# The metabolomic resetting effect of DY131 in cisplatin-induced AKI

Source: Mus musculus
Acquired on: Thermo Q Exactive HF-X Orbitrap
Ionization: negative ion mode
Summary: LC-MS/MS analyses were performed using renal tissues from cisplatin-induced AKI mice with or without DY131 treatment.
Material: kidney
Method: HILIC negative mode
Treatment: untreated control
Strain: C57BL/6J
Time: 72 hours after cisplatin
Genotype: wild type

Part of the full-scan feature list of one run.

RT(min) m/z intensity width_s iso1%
2.60 236.105 5.6e4 20 -
2.60 755.487 4.4e4 10 -
2.60 213.016 4.4e4 14 -
2.61 71.013 2.5e5 10 -
2.61 765.505 2.4e5 13 -
2.61 783.517 2.3e5 22 38
2.61 299.098 1.5e5 7 -
2.61 202.090 1.4e5 5 -
2.61 234.061 1.3e5 12 -
2.61 192.050 9.3e4 10 -
2.61 807.516 9.0e4 13 -
2.61 737.476 7.0e4 12 -
2.61 761.478 6.8e4 7 -
2.61 252.160 6.0e4 19 -
2.61 138.969 5.4e4 13 -
2.63 723.979 9.1e4 10 110
2.63 922.595 6.6e4 5 -
2.64 557.288 2.2e5 10 -
2.64 323.088 2.1e5 12 -
2.64 169.007 1.7e5 8 -
2.64 483.272 1.5e5 19 -
2.64 124.606 1.0e5 5 -
2.64 271.075 8.9e4 8 -
2.64 142.050 5.1e4 8 -
2.66 128.016 2.5e5 5 -
2.66 309.170 2.2e5 45 -
2.66 912.576 2.0e5 5 47
2.66 301.042 1.0e5 5 -
2.66 172.024 5.9e4 20 -
2.66 179.996 3.9e4 29 -
2.67 872.580 2.3e5 5 -
2.67 265.075 3.7e4 15 -
2.67 78.918 3.2e4 15 -
2.69 531.272 1.5e5 8 -
2.69 226.144 1.5e5 21 -
2.69 93.033 1.1e5 13 -
2.69 91.029 8.9e4 10 -
2.70 250.144 1.3e5 15 -
2.70 228.160 1.0e5 12 -
2.72 187.087 2.0e5 18 -
2.72 824.581 2.0e5 7 69
2.72 760.528 1.9e5 5 -
2.72 210.112 1.5e5 5 -
2.75 137.035 1.8e5 5 -
2.75 145.049 1.3e5 8 -
2.75 236.042 1.3e5 10 -
2.75 245.093 1.1e5 8 -
2.75 212.128 1.1e5 16 -
2.75 254.139 5.3e4 12 -
2.75 199.169 4.2e4 7 -
2.75 232.028 3.2e4 5 -
2.76 720.498 1.6e5 5 -
2.76 154.036 1.2e5 11 -
2.76 225.113 9.2e4 10 -
2.76 139.937 5.4e4 7 -
2.76 833.582 5.3e4 4 -
2.76 144.029 3.7e4 4 -
2.78 826.594 2.1e5 6 50
2.78 836.582 1.7e5 6 54
2.78 206.154 7.3e4 27 -
2.78 221.029 6.2e4 23 -
2.78 339.199 5.8e4 7 -
2.78 73.028 4.8e4 10 -
2.78 92.024 3.7e4 5 -
2.79 85.003 1.7e5 22 -
2.81 206.049 1.3e5 4 -
2.81 164.020 8.9e4 11 -
2.81 300.920 7.6e4 6 -
2.81 479.277 6.2e4 9 -
2.81 182.092 5.6e4 5 -
2.81 303.233 5.0e4 5 -
2.82 752.521 1.8e5 4 -
2.82 698.512 1.3e5 4 -
2.82 700.527 1.0e5 4 -
2.82 302.918 9.0e4 5 -
2.82 178.050 6.2e4 33 -
2.82 308.186 5.0e4 4 -
2.82 262.057 4.1e4 5 -
2.83 158.060 4.2e4 10 -
2.85 112.050 2.4e5 82 -
2.85 179.093 9.8e4 19 -
2.85 126.030 7.7e4 6 -
2.86 221.023 7.1e4 11 -
2.88 747.477 2.1e5 6 108
2.89 114.018 2.2e5 35 -
2.91 333.093 2.4e5 7 -
2.91 204.066 2.3e5 12 -
2.91 319.078 1.7e5 4 -
2.91 415.092 9.6e4 6 -
2.91 712.490 8.9e4 4 -
2.92 735.979 2.1e5 11 -
2.92 164.034 2.1e5 5 -
2.92 420.053 1.8e5 5 -
2.92 289.067 1.7e5 5 -
2.92 1008.590 1.4e5 5 -
2.92 748.986 1.3e5 9 -
2.92 224.128 1.1e5 12 -
2.94 355.088 1.8e5 5 -
2.94 297.152 1.7e5 119 -
2.94 100.003 1.3e5 19 -
